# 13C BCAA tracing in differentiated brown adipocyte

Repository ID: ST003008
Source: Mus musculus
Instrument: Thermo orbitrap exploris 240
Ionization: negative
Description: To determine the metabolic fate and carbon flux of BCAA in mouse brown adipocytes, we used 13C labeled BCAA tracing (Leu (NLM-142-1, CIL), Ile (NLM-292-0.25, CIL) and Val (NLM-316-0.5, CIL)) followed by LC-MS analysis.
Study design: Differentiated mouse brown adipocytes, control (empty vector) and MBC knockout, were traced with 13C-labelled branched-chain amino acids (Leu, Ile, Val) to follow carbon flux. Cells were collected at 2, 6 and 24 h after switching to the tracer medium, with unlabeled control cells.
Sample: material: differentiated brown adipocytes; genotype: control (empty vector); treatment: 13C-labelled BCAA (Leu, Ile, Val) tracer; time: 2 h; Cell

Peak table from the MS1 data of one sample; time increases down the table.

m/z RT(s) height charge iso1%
226.907 67 9.9e4 - -
165.019 67 9.6e4 - -
384.007 67 6.8e4 - -
246.910 68 9.7e5 - -
203.086 68 6.4e5 - -
147.962 68 5.8e5 - -
326.987 68 5.2e5 - -
203.087 68 5.0e5 - -
328.984 68 3.6e5 - -
250.904 68 3.3e5 - -
614.831 68 2.1e5 - -
358.907 68 1.2e5 - -
335.172 68 1.0e5 - -
354.999 68 1.0e5 - -
360.903 68 8.7e4 - -
369.014 68 8.4e4 - -
190.943 69 9.8e5 - -
403.893 69 5.9e5 - -
203.086 69 5.4e5 - -
211.038 69 2.7e5 - -
202.051 69 2.1e5 - -
264.881 69 1.9e5 - -
487.867 69 1.7e5 - -
213.035 69 1.1e5 - -
482.176 69 9.6e4 - -
458.851 69 8.7e4 - -
382.912 69 8.6e4 - -
132.030 69 7.2e4 - -
190.944 70 7.8e5 - -
418.863 70 6.0e5 - -
163.040 70 4.8e5 - -
193.108 70 2.7e5 - -
202.093 70 2.5e5 - -
175.061 70 1.8e5 - -
323.010 70 1.4e5 - -
285.943 70 1.2e5 - -
325.007 70 9.2e4 - -
249.113 71 7.0e5 1 16
365.020 71 6.4e5 1 19
190.958 71 5.3e5 - -
101.024 71 4.5e5 - -
188.961 71 3.7e5 - -
149.959 71 1.3e5 - -
425.059 71 1.1e5 - -
133.051 71 9.8e4 - -
165.894 72 9.6e5 - -
163.896 72 8.3e5 - -
188.959 72 4.9e5 - -
79.957 72 3.0e5 - -
292.858 72 2.6e5 - -
202.054 72 1.9e5 - -
423.062 72 1.8e5 - -
178.844 72 1.7e5 - -
483.135 72 1.7e5 - -
143.913 72 1.7e5 - -
226.882 72 1.5e5 - -
288.926 72 1.4e5 - -
241.073 72 1.4e5 - -
290.860 72 1.3e5 - -
202.977 72 1.2e5 - -
485.132 72 1.1e5 - -
179.871 72 1.0e5 - -
181.868 72 1.0e5 - -
508.313 72 1.0e5 - -
294.855 72 9.4e4 - -
351.004 72 8.9e4 - -
313.029 72 8.1e4 - -
113.991 73 2.3e5 - -
129.092 73 2.1e5 - -
182.825 73 1.9e5 - -
180.842 73 1.9e5 - -
218.896 73 1.6e5 - -
375.100 73 1.3e5 - -
141.915 73 1.3e5 - -
193.072 73 1.3e5 - -
248.874 73 1.2e5 - -
269.080 73 1.2e5 - -
180.827 73 1.1e5 - -
202.104 73 1.0e5 - -
250.872 73 9.9e4 - -
373.102 73 9.2e4 - -
188.975 73 8.8e4 - -
135.088 73 7.6e4 - -
190.944 74 5.5e5 - -
293.124 74 2.5e5 - -
370.987 74 1.2e5 - -
260.955 74 1.1e5 - -
333.852 74 8.9e4 - -
558.958 74 6.8e4 - -
91.059 74 3.7e5 - -
296.099 74 2.0e5 - -
306.156 74 1.7e5 - -
244.025 74 1.7e5 - -
150.023 74 1.3e5 - -
284.268 74 1.0e5 - -
244.138 74 1.0e5 - -
99.009 74 1.0e5 - -
79.957 75 2.8e5 - -
229.145 75 2.1e5 - -
101.036 75 1.5e5 - -
331.888 75 1.4e5 - -
278.057 75 1.3e5 - -
263.129 75 1.1e5 - -
454.193 75 9.3e4 - -
157.051 75 8.4e4 - -
135.058 75 7.3e4 - -
560.955 75 7.2e4 - -
293.994 76 1.4e5 - -
340.996 76 1.1e5 - -
409.046 76 1.0e5 - -
346.013 76 1.0e5 - -
325.114 76 9.8e4 - -
290.969 76 9.3e4 - -
356.171 77 5.1e5 1 22
278.122 77 4.9e5 - -
133.069 77 3.1e5 - -
164.056 77 2.2e5 - -
321.005 77 1.6e5 - -
268.096 77 1.5e5 - -
213.016 77 9.3e4 - -
265.075 77 9.1e4 - -
203.963 77 8.6e4 - -
134.046 77 8.0e4 - -
236.105 77 7.7e4 - -
292.141 78 2.0e5 - -
252.101 78 1.8e5 - -
368.202 78 1.5e5 - -
329.153 78 1.3e5 - -
276.142 78 9.3e4 - -
211.059 78 8.5e4 - -
505.082 78 7.0e4 - -
255.064 78 7.0e4 - -
193.034 79 4.0e5 - -
164.002 79 2.9e5 - -
124.980 79 1.9e5 - -
287.995 79 1.7e5 - -
273.111 79 1.6e5 - -
89.043 79 1.4e5 - -
364.987 79 1.4e5 - -
282.083 79 1.3e5 - -
348.020 79 1.2e5 - -
134.092 79 8.9e4 - -
350.017 79 8.4e4 - -
216.075 79 7.8e4 - -
295.991 79 7.7e4 - -
240.118 79 7.3e4 - -
149.045 79 7.3e4 - -
151.040 79 7.0e4 - -
295.115 80 3.2e5 - -
135.090 80 1.7e5 - -
202.099 80 1.5e5 - -
309.115 80 1.3e5 - -
233.053 80 1.3e5 - -
267.130 80 1.1e5 - -
232.925 80 1.1e5 - -
323.002 80 1.1e5 - -
267.091 80 1.0e5 - -
273.105 80 9.9e4 - -
135.095 80 8.5e4 - -
209.009 80 7.3e4 - -
293.141 81 1.0e6 - -
287.121 81 1.7e5 - -
279.109 81 9.7e4 - -
169.834 81 8.7e4 - -
214.033 81 8.1e4 - -
305.031 81 7.4e4 - -
156.005 81 6.8e4 - -
220.054 81 9.8e5 - -
122.979 81 2.2e5 - -
172.958 81 2.0e5 - -
236.027 81 1.7e5 - -
195.032 81 1.4e5 - -
204.924 81 1.1e5 - -
283.113 81 1.0e5 - -
129.059 81 9.6e4 - -
219.050 81 7.8e4 - -
328.135 81 7.7e4 - -
167.035 81 7.5e4 - -
245.895 81 7.5e4 - -
342.993 81 7.0e4 - -
206.962 82 2.8e5 - -
203.971 82 2.2e5 - -
200.002 82 1.7e5 - -
332.895 82 1.4e5 - -
361.244 82 1.3e5 - -
294.096 82 9.2e4 - -
223.021 82 8.6e4 - -
142.982 82 8.3e4 - -
91.040 82 7.4e4 - -
199.171 82 6.8e4 - -
297.129 83 5.2e5 - -
299.145 83 4.8e5 - -
158.977 83 3.6e5 - -
159.066 83 1.4e5 - -
207.051 83 1.0e5 - -
431.994 83 8.7e4 - -
202.058 83 8.7e4 - -
167.837 83 8.6e4 - -
333.111 83 6.8e4 - -
221.067 84 5.2e5 - -
197.022 84 4.6e5 - -
224.041 84 2.8e5 - -
163.007 84 2.1e5 - -
160.974 84 2.1e5 - -
247.918 84 1.2e5 - -
201.906 84 1.1e5 - -
233.067 84 9.5e4 - -
416.022 84 7.6e4 - -
199.038 85 6.6e5 1 13
163.061 85 5.6e5 - -
116.035 85 1.2e5 - -
284.125 85 1.2e5 - -
274.076 85 1.2e5 - -
281.041 85 1.1e5 - -
206.021 85 8.0e4 - -
413.181 85 6.8e4 - -
79.957 86 3.2e5 - -
122.979 86 1.8e5 - -
251.114 86 1.5e5 - -
199.019 86 1.5e5 - -
202.097 86 1.5e5 - -
354.998 86 1.4e5 - -
145.051 86 1.2e5 - -
336.989 86 1.1e5 - -
253.040 86 1.1e5 - -
357.014 86 9.3e4 - -
428.113 86 7.1e4 - -
115.077 87 9.1e5 1 8
353.020 87 7.8e5 1 18
161.046 87 6.9e5 1 7
71.014 87 3.3e5 - -
205.035 87 2.5e5 - -
113.991 87 1.8e5 - -
337.024 87 1.7e5 - -
209.013 87 1.4e5 - -
279.145 87 1.3e5 - -
263.103 87 1.1e5 - -
282.110 87 1.1e5 - -
178.016 87 1.0e5 - -
158.061 87 6.8e4 - -
101.024 88 6.0e5 - -
202.060 88 4.3e5 - -
179.056 88 1.9e5 - -
363.004 88 1.1e5 - -
202.108 88 9.7e4 - -
93.009 88 7.0e4 - -
190.952 88 8.2e5 - -
331.998 88 7.5e5 - -
188.959 88 6.8e5 - -
351.004 88 6.7e5 1 16
190.956 88 6.2e5 - -
179.038 88 1.9e5 - -
209.067 88 1.5e5 - -
120.066 88 8.2e4 - -
365.117 88 7.0e4 - -
122.061 89 4.5e5 - -
119.035 89 3.4e5 - -
292.931 89 3.0e5 - -
123.975 89 1.8e5 - -
357.155 89 1.2e5 - -
250.117 89 1.1e5 - -
347.971 89 1.1e5 - -
325.126 89 9.6e4 - -
457.303 89 9.5e4 - -
118.015 89 9.1e4 - -
149.025 89 8.8e4 - -
124.972 90 9.1e5 - -
188.946 90 8.7e5 - -
333.995 90 4.0e5 - -
118.050 90 2.3e5 - -
393.882 90 1.4e5 - -
316.036 90 9.0e4 - -
350.890 90 7.4e4 - -
439.057 90 7.3e4 - -
188.944 91 3.8e5 - -
308.994 91 3.4e5 - -
310.991 91 2.3e5 - -
158.939 91 1.8e5 - -
112.004 91 1.7e5 - -
185.118 91 1.1e5 - -
151.007 92 8.6e5 1 8
268.941 92 3.6e5 - -
291.900 92 2.4e5 - -
149.959 92 1.2e5 - -
360.903 92 1.0e5 - -
630.805 92 8.9e4 - -
305.012 92 8.3e4 - -
326.981 92 8.3e4 - -
487.093 92 7.7e4 - -
335.992 92 7.5e4 - -
403.893 93 4.8e5 - -
223.927 93 2.2e5 - -
384.901 93 1.9e5 - -
188.964 93 1.7e5 - -
487.867 93 1.3e5 - -
485.870 93 1.0e5 - -
286.951 93 8.9e4 - -
489.864 93 8.4e4 - -
353.918 93 7.9e4 - -
308.905 93 7.5e4 - -
188.957 94 1.0e6 - -
190.943 94 8.6e5 - -
192.955 94 2.8e5 - -
225.964 94 2.3e5 - -
379.914 94 2.2e5 - -
202.066 94 2.2e5 - -
377.908 94 1.9e5 - -
188.941 94 1.8e5 - -
190.938 94 1.2e5 - -
365.073 94 9.8e4 - -
346.224 94 9.2e4 - -
291.978 94 9.2e4 - -
222.901 94 8.5e4 - -
426.061 94 8.1e4 - -
632.802 94 7.1e4 - -
247.914 94 6.9e4 - -
190.943 95 7.0e5 - -
124.980 95 2.0e5 - -
80.965 95 1.4e5 - -
419.114 95 1.1e5 - -
349.968 95 9.7e4 - -
165.077 95 7.2e4 - -
420.860 95 2.4e5 - -
277.923 95 2.4e5 - -
334.917 95 2.4e5 - -
328.984 95 2.3e5 - -
179.038 95 1.5e5 - -
289.160 95 1.0e5 - -
419.867 95 9.8e4 - -
612.833 95 9.0e4 - -
333.002 95 7.6e4 - -
382.904 96 9.0e5 1 18
417.117 96 4.0e5 - -
202.061 96 3.9e5 - -
336.913 96 2.1e5 - -
246.959 96 1.1e5 - -
384.007 96 1.0e5 - -
284.915 96 7.3e4 - -
146.963 96 7.1e4 - -
285.182 97 5.7e5 1 20
286.929 97 2.2e5 - -
298.991 97 8.4e4 - -
338.985 97 8.3e4 - -
203.074 98 6.2e5 - -
416.866 98 3.3e5 - -
261.138 98 3.2e5 - -
381.911 98 3.1e5 - -
101.061 98 1.8e5 - -
244.897 98 1.7e5 - -
363.999 98 1.2e5 - -
263.135 98 1.1e5 - -
201.059 98 7.7e4 - -
288.157 99 6.7e5 - -
415.120 99 6.6e5 1 23
418.863 99 4.7e5 - -
255.975 99 4.4e5 - -
406.883 99 3.6e5 - -
418.120 99 1.7e5 - -
382.937 99 1.4e5 - -
190.935 99 1.4e5 - -
289.980 99 1.3e5 - -
316.962 99 1.3e5 - -
340.952 99 1.2e5 - -
294.978 99 1.2e5 - -
235.985 99 1.1e5 - -
364.983 99 1.1e5 - -
381.991 99 9.7e4 - -
460.848 99 8.3e4 - -
93.009 99 8.1e4 - -
103.981 99 7.6e4 - -
238.011 99 7.0e4 - -
133.051 100 8.6e5 - -
120.060 100 4.8e5 - -
298.105 100 1.8e5 - -
113.991 100 1.5e5 - -
274.933 100 1.5e5 - -
120.062 100 1.4e5 - -
212.034 100 1.3e5 - -
365.996 100 9.8e4 - -
296.976 100 8.1e4 - -
142.982 100 7.8e4 - -
168.999 100 7.0e4 - -
292.140 100 6.9e4 - -
202.087 101 4.7e5 - -
351.999 101 3.3e5 1 18
202.088 101 3.3e5 - -
366.015 101 2.9e5 - -
368.012 101 2.3e5 - -
84.009 101 1.7e5 - -
616.828 101 1.2e5 - -
338.909 101 1.2e5 - -
180.934 101 1.1e5 - -
168.007 101 8.8e4 - -
486.041 101 8.3e4 - -
97.004 101 7.8e4 - -
341.041 101 7.0e4 - -
285.943 101 7.0e4 - -
202.085 102 9.8e5 - -
321.989 102 4.6e5 1 19
274.949 102 1.9e5 - -
